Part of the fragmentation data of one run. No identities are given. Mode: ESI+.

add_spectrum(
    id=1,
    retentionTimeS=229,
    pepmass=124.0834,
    masses=[82.9884, 83.0597, 84.9570, 100.0159, 103.9607, 113.9613, 124.0863],
    heights=[7, 11, 5, 7, 7, 7, 100]
)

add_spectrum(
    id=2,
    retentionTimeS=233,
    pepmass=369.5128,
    masses=[101.0556, 120.9809, 138.9859, 139.9737, 167.0165, 199.9955, 205.9957, 212.9211, 243.9390, 246.9225, 247.9335, 274.9314, 289.9126, 298.7015, 308.0038, 310.1285, 333.1186, 334.9335, 340.0490, 343.1570, 348.0010, 348.7211, 348.7947, 349.2416, 350.4096, 351.7402, 358.0081, 358.9955],
    heights=[57, 30, 41, 36, 28, 35, 43, 60, 34, 31, 100, 62, 30, 34, 45, 35, 40, 40, 33, 39, 53, 35, 35, 33, 31, 35, 80, 41]
)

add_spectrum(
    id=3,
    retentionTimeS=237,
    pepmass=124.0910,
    masses=[83.0553, 84.9558],
    heights=[69, 100]
)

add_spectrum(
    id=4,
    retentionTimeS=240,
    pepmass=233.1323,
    masses=[86.0948, 91.0534, 92.0593, 105.0618, 106.0736, 117.0717, 129.0569, 131.9751, 141.0661, 152.0217, 155.0716, 178.0782, 189.1186, 191.0724, 191.0877, 192.0882, 193.0883, 202.0778, 203.0832, 204.0942, 205.1046, 217.1058, 218.0676, 218.1059, 219.1152, 223.1138, 228.9308, 233.1324],
    heights=[3, 23, 4, 3, 2, 5, 3, 3, 4, 3, 3, 8, 3, 7, 8, 9, 4, 18, 21, 5, 6, 3, 3, 12, 4, 3, 3, 100]
)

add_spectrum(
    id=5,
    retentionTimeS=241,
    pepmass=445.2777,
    masses=[99.9850, 170.9984, 172.9509, 176.8911, 198.9899, 227.9725, 239.9546, 245.9396, 285.0051, 285.0429, 311.0837, 313.2220, 342.8828, 343.0764, 349.0722, 361.1595, 381.0139, 386.8790, 398.1974, 402.0429, 402.0857, 420.9984, 424.1579, 443.3262, 445.2780],
    heights=[7, 9, 7, 9, 9, 5, 7, 6, 7, 7, 7, 6, 9, 6, 9, 5, 5, 6, 6, 6, 9, 8, 8, 5, 100]
)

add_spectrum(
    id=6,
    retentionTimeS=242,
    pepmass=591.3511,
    masses=[98.9850, 140.1115, 167.0889, 189.0582, 191.0853, 193.0327, 205.1022, 215.9208, 217.0554, 231.1395, 233.1263, 239.0606, 244.9665, 253.1357, 278.1901, 279.1891, 318.8812, 327.4002, 346.0096, 419.1240, 428.0733, 449.1197, 451.8923, 459.0108, 476.5066, 511.9483, 548.7979, 558.0273],
    heights=[9, 9, 7, 7, 8, 7, 15, 7, 9, 7, 8, 7, 10, 8, 100, 23, 9, 7, 13, 9, 9, 11, 9, 8, 11, 7, 7, 7]
)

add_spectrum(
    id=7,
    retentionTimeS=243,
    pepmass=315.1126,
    masses=[105.0321, 149.0346, 149.0579, 150.0643, 160.0493, 195.1442, 212.9175, 219.1102, 286.1816, 313.1850, 313.2148],
    heights=[21, 4, 100, 11, 6, 5, 6, 5, 6, 8, 7]
)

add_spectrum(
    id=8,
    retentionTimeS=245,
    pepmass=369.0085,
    masses=[118.9761, 229.9188, 235.1170, 246.9173, 247.9295, 250.1762, 254.9327, 281.9417, 288.7070, 291.9609, 293.9110, 302.1349, 305.9464, 318.9989, 328.9982, 338.6656, 338.9991, 339.9603, 347.0358, 348.3798, 349.0004, 349.7729, 351.0097, 355.9449, 360.0165, 360.2201, 367.2048],
    heights=[40, 48, 40, 55, 64, 39, 37, 39, 52, 85, 67, 42, 40, 49, 73, 48, 55, 52, 46, 61, 100, 48, 49, 60, 48, 45, 42]
)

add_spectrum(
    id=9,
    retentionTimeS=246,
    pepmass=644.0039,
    masses=[127.9814, 176.0429, 205.0218, 213.9575, 271.9483, 318.0248, 321.9719, 322.9215, 336.4098, 349.0024, 407.0538, 426.0432, 438.9567, 446.7708, 455.9195, 459.0400, 467.5058, 480.8822, 490.1519, 502.0836, 557.4942, 564.4591, 575.3257, 582.9464, 589.0623, 602.0029, 641.0071, 644.0094],
    heights=[4, 6, 4, 5, 5, 11, 5, 4, 4, 4, 5, 4, 4, 4, 5, 4, 4, 5, 4, 4, 5, 4, 4, 5, 5, 8, 17, 100]
)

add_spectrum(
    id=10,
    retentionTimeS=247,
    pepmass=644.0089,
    masses=[120.9771, 203.0774, 210.9138, 232.8883, 278.0266, 278.1584, 282.9552, 317.0207, 318.9359, 325.0006, 364.0671, 366.1755, 379.0847, 413.8970, 434.9281, 464.9594, 485.0034, 494.0088, 519.2067, 547.9907, 569.2126, 602.0140, 604.8995, 609.4245, 611.1895, 641.0017, 642.0358, 644.0124],
    heights=[2, 2, 2, 2, 2, 2, 2, 2, 2, 3, 2, 2, 2, 2, 2, 2, 2, 3, 3, 2, 2, 3, 2, 3, 3, 11, 3, 100]
)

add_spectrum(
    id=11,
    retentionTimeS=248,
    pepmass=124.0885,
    masses=[84.9620, 98.9131, 99.9489, 124.0866],
    heights=[7, 6, 6, 100]
)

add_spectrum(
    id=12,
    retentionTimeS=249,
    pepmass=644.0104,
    masses=[147.0842, 187.8981, 190.1054, 246.9161, 252.9247, 274.9379, 301.1089, 308.1042, 325.9697, 329.8880, 333.2333, 348.9531, 396.9154, 413.2097, 417.1633, 428.8499, 451.1643, 460.8812, 523.9539, 528.1388, 542.0945, 553.5440, 583.0187, 602.0161, 623.0609, 640.9209, 641.0118, 644.0135],
    heights=[3, 3, 4, 3, 3, 3, 3, 4, 4, 3, 4, 3, 4, 3, 5, 3, 3, 4, 3, 3, 3, 7, 3, 6, 4, 4, 18, 100]
)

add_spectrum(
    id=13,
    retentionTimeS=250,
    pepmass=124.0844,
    masses=[78.0312, 84.0449, 124.0863],
    heights=[6, 7, 100]
)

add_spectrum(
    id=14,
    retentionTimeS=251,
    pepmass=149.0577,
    masses=[91.0528, 105.0326, 131.0888, 136.0228, 143.0024, 149.0602],
    heights=[10, 22, 7, 12, 6, 100]
)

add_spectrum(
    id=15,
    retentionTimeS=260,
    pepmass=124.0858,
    masses=[83.0613, 108.0441, 124.0855],
    heights=[6, 5, 100]
)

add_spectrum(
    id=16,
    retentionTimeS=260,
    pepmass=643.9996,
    masses=[150.9974, 154.9801, 193.0467, 229.0677, 245.9346, 255.0000, 281.9136, 297.1030, 327.9667, 336.4035, 390.9124, 400.0443, 416.1337, 469.0067, 471.2375, 486.5197, 490.9884, 497.1468, 524.5795, 534.9794, 542.0145, 557.9022, 560.7772, 571.9987, 602.0143, 604.4897, 625.9365, 644.0076],
    heights=[4, 3, 4, 4, 4, 3, 4, 3, 4, 3, 5, 3, 4, 4, 3, 4, 4, 3, 4, 3, 4, 3, 4, 3, 5, 3, 3, 100]
)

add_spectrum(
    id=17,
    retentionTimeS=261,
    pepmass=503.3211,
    masses=[160.9916, 163.0641, 167.0105, 176.8167, 184.0650, 204.0140, 215.0213, 225.9365, 226.9555, 250.0964, 286.0491, 302.9597, 312.9162, 313.2025, 315.2906, 358.8998, 379.7989, 407.8724, 409.9986, 413.4258, 428.9988, 442.9645, 443.1503, 444.1992, 445.8907, 451.0411, 453.4906, 503.3182],
    heights=[5, 9, 4, 4, 6, 4, 4, 4, 4, 5, 5, 4, 4, 5, 6, 4, 6, 6, 5, 8, 5, 4, 4, 5, 5, 4, 4, 100]
)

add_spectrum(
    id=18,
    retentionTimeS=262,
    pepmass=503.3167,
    masses=[117.0894, 142.0820, 177.0212, 177.0933, 191.0227, 201.0001, 214.9224, 223.1693, 272.9221, 282.8963, 284.9188, 289.1371, 289.9450, 300.9026, 320.7961, 369.1727, 396.6716, 402.2574, 404.4348, 409.2738, 416.8271, 427.0652, 429.5197, 436.9451, 460.9036, 462.0062, 501.3699, 503.3199],
    heights=[9, 7, 8, 7, 7, 7, 7, 8, 7, 8, 6, 8, 6, 7, 6, 6, 7, 7, 7, 10, 7, 7, 7, 6, 7, 7, 6, 100]
)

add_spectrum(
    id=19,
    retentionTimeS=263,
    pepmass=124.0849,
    masses=[83.0575, 113.9663, 124.0858],
    heights=[13, 5, 100]
)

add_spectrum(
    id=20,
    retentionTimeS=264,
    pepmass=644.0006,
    masses=[145.9993, 181.1131, 182.9856, 202.9484, 212.8928, 279.1068, 288.9389, 313.9450, 314.8408, 354.0459, 374.8307, 414.9554, 439.9679, 482.9692, 502.2043, 518.9793, 527.6176, 560.8778, 562.0236, 565.0014, 584.7763, 598.9566, 602.0204, 618.9177, 622.0278, 634.9623, 637.9828, 640.9796],
    heights=[57, 88, 50, 48, 60, 50, 81, 74, 83, 76, 60, 52, 48, 60, 52, 79, 60, 50, 62, 74, 76, 79, 71, 52, 100, 52, 79, 67]
)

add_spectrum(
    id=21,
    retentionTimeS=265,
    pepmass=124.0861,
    masses=[79.0543, 107.0622, 120.9824, 124.0852],
    heights=[9, 5, 7, 100]
)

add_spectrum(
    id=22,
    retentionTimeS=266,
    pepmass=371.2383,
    masses=[135.1152, 138.9907, 156.9694, 187.0247, 209.0356, 219.0471, 243.9360, 271.9267, 285.9961, 307.9965, 308.9977, 317.9956, 328.0142, 329.7364, 329.9971, 332.9313, 339.0191, 344.1752, 348.4059, 348.9890, 350.0073, 354.2928, 354.7322, 358.0121, 360.0092, 371.2423],
    heights=[8, 9, 10, 7, 7, 7, 7, 8, 9, 12, 11, 9, 9, 8, 7, 8, 7, 7, 8, 8, 7, 7, 8, 12, 19, 100]
)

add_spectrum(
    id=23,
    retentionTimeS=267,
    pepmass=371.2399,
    masses=[119.0810, 121.1045, 130.9487, 149.0600, 157.0870, 167.9368, 196.9204, 229.9210, 230.8359, 243.9387, 247.9280, 271.9362, 277.9874, 278.7301, 279.9382, 285.9434, 296.9368, 309.9997, 319.9509, 333.9390, 339.0065, 340.1186, 349.0076, 358.3864, 360.0214, 371.2410],
    heights=[13, 15, 11, 11, 13, 16, 10, 13, 10, 16, 15, 14, 11, 16, 12, 13, 10, 10, 15, 12, 40, 13, 49, 11, 13, 100]
)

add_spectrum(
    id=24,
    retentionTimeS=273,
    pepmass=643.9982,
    masses=[116.0006, 158.0222, 260.8800, 271.1257, 295.0530, 301.0213, 322.9888, 330.1378, 341.9981, 344.0568, 357.0553, 371.9817, 420.5078, 422.9987, 436.9929, 443.0200, 447.0149, 477.9027, 511.9784, 520.9995, 525.0717, 547.0257, 579.0254, 582.0291, 594.0775, 602.0182, 603.0286, 641.4965],
    heights=[40, 36, 43, 41, 45, 40, 41, 36, 53, 36, 41, 47, 41, 50, 52, 48, 36, 36, 62, 38, 43, 48, 38, 55, 59, 100, 43, 78]
)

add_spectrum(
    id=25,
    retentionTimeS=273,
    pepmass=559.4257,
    masses=[115.0776, 117.0951, 153.0852, 175.1331, 176.9461, 215.1147, 226.9366, 233.1759, 234.1750, 246.9854, 248.9270, 251.1844, 263.9786, 272.0024, 291.2164, 332.9902, 387.1419, 408.3081, 433.3938, 439.2014, 472.1770, 481.7303, 498.1793, 524.0029, 524.6047, 541.4006, 542.3929, 557.2484],
    heights=[34, 37, 18, 100, 16, 20, 27, 55, 16, 17, 20, 16, 16, 17, 26, 21, 24, 20, 16, 24, 30, 30, 36, 17, 20, 78, 27, 29]
)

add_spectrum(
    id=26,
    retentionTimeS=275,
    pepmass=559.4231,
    masses=[115.0702, 117.0881, 131.0540, 153.0198, 173.0217, 175.1300, 176.1360, 179.0136, 187.0959, 187.1428, 197.0269, 205.9595, 220.1455, 318.9763, 319.0208, 339.1876, 377.1884, 417.0938, 437.6523, 471.9016, 497.5278, 506.6003, 521.3556, 541.3732, 541.4013, 542.3611, 542.3954, 559.4270],
    heights=[38, 98, 38, 41, 41, 80, 48, 64, 61, 50, 68, 38, 54, 55, 52, 38, 38, 46, 52, 61, 50, 61, 38, 52, 84, 38, 100, 79]
)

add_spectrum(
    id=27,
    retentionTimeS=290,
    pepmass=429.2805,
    masses=[110.9759, 136.9345, 140.9947, 179.0140, 193.9926, 196.9240, 209.9995, 226.9550, 252.9345, 253.8533, 256.9858, 283.0048, 289.8209, 298.9803, 300.0107, 302.0201, 331.2116, 351.9323, 360.9418, 382.1738, 387.2624, 392.9986, 397.9767, 400.1975, 405.4097, 427.1056, 429.2822],
    heights=[11, 9, 6, 5, 7, 9, 10, 7, 9, 10, 8, 6, 6, 6, 7, 7, 6, 5, 5, 8, 12, 6, 7, 6, 7, 9, 100]
)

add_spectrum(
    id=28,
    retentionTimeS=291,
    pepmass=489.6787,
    masses=[184.1114, 212.1068, 268.0971, 269.0995, 280.0645, 286.1063, 298.0753, 314.0864, 316.0858, 317.0885, 319.0974, 328.1017, 333.1132, 334.0965, 335.1001, 342.1174, 343.1200, 388.1054, 489.6787],
    heights=[9, 8, 51, 10, 4, 2, 10, 9, 19, 3, 5, 21, 20, 19, 5, 60, 7, 7, 100]
)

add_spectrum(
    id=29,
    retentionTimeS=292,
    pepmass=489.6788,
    masses=[184.1111, 212.1064, 268.0964, 269.0998, 280.0650, 298.0763, 314.0892, 316.0854, 317.0876, 319.1000, 328.1016, 329.1047, 333.1147, 334.0955, 335.0987, 342.1178, 343.1187, 388.1067, 489.6787],
    heights=[7, 10, 51, 8, 3, 10, 7, 21, 4, 6, 25, 3, 21, 22, 4, 64, 6, 6, 100]
)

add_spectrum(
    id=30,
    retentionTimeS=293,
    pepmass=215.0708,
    masses=[97.9943, 126.0456, 149.9437, 157.0354, 167.0716, 178.9929, 179.1130, 184.1147, 190.0461, 192.9971, 194.9311, 197.0657, 200.0340, 202.0282, 203.7789, 204.0641, 206.0395, 206.0741, 210.0571, 212.1058, 213.0782, 215.0704],
    heights=[2, 3, 3, 2, 2, 2, 4, 13, 3, 2, 4, 3, 4, 3, 4, 30, 3, 5, 3, 21, 3, 100]
)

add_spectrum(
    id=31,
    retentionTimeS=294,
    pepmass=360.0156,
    masses=[117.9972, 155.0093, 184.1084, 192.0560, 198.0873, 211.2010, 219.1708, 227.0057, 264.9987, 265.1890, 268.0496, 268.0958, 269.1046, 278.1358, 286.9725, 291.1914, 303.9833, 314.1393, 324.8969, 324.9581, 327.1495, 327.2660, 334.0880, 336.9382, 337.1866, 339.1160, 339.9286, 342.1150],
    heights=[5, 5, 8, 5, 4, 5, 5, 5, 6, 5, 5, 100, 15, 6, 5, 6, 5, 20, 6, 5, 5, 5, 5, 5, 5, 5, 5, 9]
)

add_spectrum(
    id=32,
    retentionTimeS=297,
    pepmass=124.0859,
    masses=[83.9740, 124.0862],
    heights=[2, 100]
)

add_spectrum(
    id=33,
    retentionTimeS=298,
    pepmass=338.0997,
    masses=[309.0952, 336.1205],
    heights=[6, 100]
)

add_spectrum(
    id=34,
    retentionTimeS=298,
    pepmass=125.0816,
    masses=[84.0412, 84.9594, 108.0344, 120.9794, 125.0791],
    heights=[14, 100, 11, 16, 66]
)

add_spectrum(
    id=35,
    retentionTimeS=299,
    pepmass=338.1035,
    masses=[336.0697, 336.1204, 338.1057],
    heights=[6, 100, 39]
)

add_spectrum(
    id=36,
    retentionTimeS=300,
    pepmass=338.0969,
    masses=[253.9359, 315.2646, 336.0634, 336.1212],
    heights=[4, 4, 5, 100]
)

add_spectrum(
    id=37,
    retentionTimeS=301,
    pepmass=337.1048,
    masses=[118.0065, 118.9293, 123.0920, 145.0813, 150.9880, 159.0012, 193.0464, 193.0880, 219.1320, 235.1360, 255.1632, 258.0425, 261.0590, 279.1543, 294.1339, 308.0900, 310.9315, 319.7466, 327.2374, 335.1950, 337.1051],
    heights=[1, 1, 1, 1, 1, 1, 1, 1, 1, 1, 1, 1, 1, 1, 1, 2, 1, 1, 1, 2, 100]
)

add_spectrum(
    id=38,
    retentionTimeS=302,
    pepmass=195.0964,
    masses=[83.0205, 89.0594, 95.0496, 121.0266, 123.0788, 133.0842, 135.0406, 136.9576, 138.0253, 139.0434, 149.0613, 159.1087, 167.0310, 167.0701, 168.0703, 169.0770, 170.9394, 185.0742, 190.9614, 195.0993],
    heights=[5, 8, 21, 5, 6, 4, 24, 6, 5, 4, 16, 4, 10, 100, 9, 6, 4, 5, 5, 59]
)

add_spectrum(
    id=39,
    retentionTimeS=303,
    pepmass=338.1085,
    masses=[107.0849, 125.0357, 144.0616, 167.0816, 194.9316, 195.0285, 203.1241, 217.0245, 231.0266, 248.2071, 254.1421, 261.0414, 271.9489, 278.1258, 278.8937, 279.1302, 281.1458, 291.2209, 294.8329, 298.0389, 309.0785, 321.1993, 322.2826, 332.7936, 332.9354, 336.1195, 336.3993, 338.1073],
    heights=[7, 11, 9, 5, 6, 8, 7, 5, 7, 8, 6, 8, 7, 10, 10, 5, 8, 11, 6, 6, 15, 8, 6, 5, 7, 92, 6, 100]
)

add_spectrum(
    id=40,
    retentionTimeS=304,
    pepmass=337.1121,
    masses=[99.9877, 123.0900, 139.0038, 178.0196, 200.0324, 238.1020, 258.1459, 296.1539, 302.9309, 305.1071, 313.1929, 319.2297, 335.2139],
    heights=[58, 100, 53, 50, 58, 67, 58, 64, 75, 67, 50, 58, 92]
)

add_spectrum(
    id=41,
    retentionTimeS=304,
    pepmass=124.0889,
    masses=[84.9597, 124.0863],
    heights=[2, 100]
)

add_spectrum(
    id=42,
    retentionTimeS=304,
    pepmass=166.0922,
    masses=[81.0464, 84.9382, 84.9589, 105.0286, 107.0414, 107.0593, 120.0815, 124.0869, 125.0872, 131.0780, 138.9900, 143.9964, 150.0693, 166.0948],
    heights=[13, 7, 17, 6, 9, 5, 7, 74, 16, 7, 6, 10, 9, 100]
)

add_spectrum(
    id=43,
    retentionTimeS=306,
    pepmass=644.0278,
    masses=[160.9851, 176.9894, 191.0415, 204.9689, 211.0218, 244.8730, 267.0132, 294.9942, 308.1210, 315.1143, 321.0075, 332.8904, 356.0492, 364.1833, 368.9292, 461.8366, 472.9212, 472.9679, 516.8073, 562.9955, 571.6217, 583.2426, 601.8796, 603.8066, 622.0065, 623.0549, 634.3467, 641.0206],
    heights=[90, 46, 81, 63, 44, 59, 41, 49, 51, 46, 63, 44, 41, 44, 63, 44, 61, 90, 100, 49, 76, 44, 61, 76, 59, 85, 49, 81]
)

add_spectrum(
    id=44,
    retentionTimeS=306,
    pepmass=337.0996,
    masses=[118.0007, 145.0572, 152.0742, 153.0866, 168.0405, 180.9159, 182.1393, 196.1661, 229.0671, 232.8783, 273.9027, 294.3279, 308.0914, 309.1264, 312.0493, 337.1037],
    heights=[2, 2, 3, 2, 2, 3, 2, 2, 2, 1, 1, 1, 1, 2, 2, 100]
)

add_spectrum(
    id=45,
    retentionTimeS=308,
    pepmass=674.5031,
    masses=[117.0903, 135.1007, 175.1286, 184.0722, 194.9978, 197.1909, 207.0697, 233.1731, 246.9757, 264.9162, 349.2501, 350.8634, 355.8349, 358.9018, 438.2325, 443.9631, 507.2949, 519.9812, 568.9852, 569.9710, 573.0943, 587.9639, 589.1071, 607.7310, 622.0309, 657.4877, 658.4954, 674.5115],
    heights=[71, 13, 15, 12, 22, 11, 18, 19, 12, 12, 12, 12, 11, 13, 12, 16, 19, 12, 23, 27, 15, 13, 13, 11, 19, 18, 18, 100]
)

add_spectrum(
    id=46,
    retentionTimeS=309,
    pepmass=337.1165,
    masses=[80.9482, 146.1012, 175.0320, 194.9905, 201.9996, 233.0652, 238.9108, 241.2512, 251.0501, 257.0470, 258.1102, 276.0069, 292.8598, 308.0889, 313.0613, 316.0256, 325.7127, 326.2031, 335.2161],
    heights=[56, 44, 76, 61, 46, 44, 39, 56, 76, 61, 39, 61, 59, 61, 51, 71, 51, 100, 39]
)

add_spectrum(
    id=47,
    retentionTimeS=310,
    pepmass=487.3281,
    masses=[162.1140, 215.0182, 224.8849, 255.1236, 259.1213, 282.9189, 295.2272, 308.9763, 321.7937, 325.9218, 335.0192, 346.8654, 347.0443, 376.9910, 392.0778, 394.8801, 404.9711, 420.4660, 424.9981, 425.0334, 434.5209, 434.8254, 441.9382, 485.3742, 487.3260],
    heights=[7, 7, 6, 6, 7, 6, 5, 13, 5, 7, 9, 8, 6, 9, 5, 6, 9, 6, 7, 6, 7, 9, 6, 9, 100]
)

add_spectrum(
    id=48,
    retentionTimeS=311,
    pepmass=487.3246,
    masses=[109.0659, 109.1024, 125.0295, 130.0890, 136.0341, 137.0950, 152.8884, 162.1121, 179.0683, 197.0214, 227.9595, 280.9579, 307.9927, 314.2428, 335.0908, 336.1316, 389.0672, 406.9987, 408.9950, 416.8455, 418.8867, 434.1768, 445.0615, 446.7255, 451.1448, 453.2137, 479.1624, 487.3244],
    heights=[13, 9, 8, 11, 7, 7, 7, 9, 12, 8, 8, 9, 7, 8, 10, 13, 7, 7, 7, 9, 8, 9, 10, 9, 9, 10, 8, 100]
)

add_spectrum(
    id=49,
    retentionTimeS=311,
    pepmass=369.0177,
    masses=[169.0164, 174.9151, 181.0000, 181.0813, 189.0880, 247.9331, 249.0729, 253.0054, 262.9462, 275.1167, 288.8720, 300.7620, 307.1237, 312.0207, 313.1501, 326.0296, 327.9867, 338.9939, 342.2956, 343.8275, 347.0011, 349.0056, 357.4362, 358.9019, 360.0090, 366.9120, 367.1566, 367.2047],
    heights=[51, 51, 58, 41, 41, 75, 46, 34, 44, 34, 46, 63, 37, 61, 39, 54, 56, 47, 49, 41, 49, 100, 37, 41, 90, 46, 49, 66]
)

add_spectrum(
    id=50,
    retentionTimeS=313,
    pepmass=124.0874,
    masses=[82.0254, 83.0573, 84.0524, 107.0589, 124.0845],
    heights=[4, 5, 5, 6, 100]
)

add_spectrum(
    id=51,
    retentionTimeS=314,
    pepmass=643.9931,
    masses=[137.1027, 168.0345, 181.0847, 210.9946, 234.0262, 236.8931, 256.2613, 268.9333, 285.8921, 289.1618, 337.1156, 389.0975, 397.9123, 414.8334, 455.0234, 476.0612, 497.1109, 528.3461, 539.9203, 540.4581, 544.9470, 555.3295, 562.0002, 567.5721, 576.8934, 620.8967, 623.9659, 641.0130],
    heights=[67, 40, 35, 44, 69, 50, 44, 48, 38, 38, 69, 52, 62, 35, 65, 38, 52, 48, 42, 50, 50, 100, 40, 44, 38, 40, 42, 46]
)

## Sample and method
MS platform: impact
Study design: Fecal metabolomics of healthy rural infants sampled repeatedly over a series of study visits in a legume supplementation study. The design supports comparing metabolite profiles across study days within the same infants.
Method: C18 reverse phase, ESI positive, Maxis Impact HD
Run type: standard
Title: Malawi Legume Study
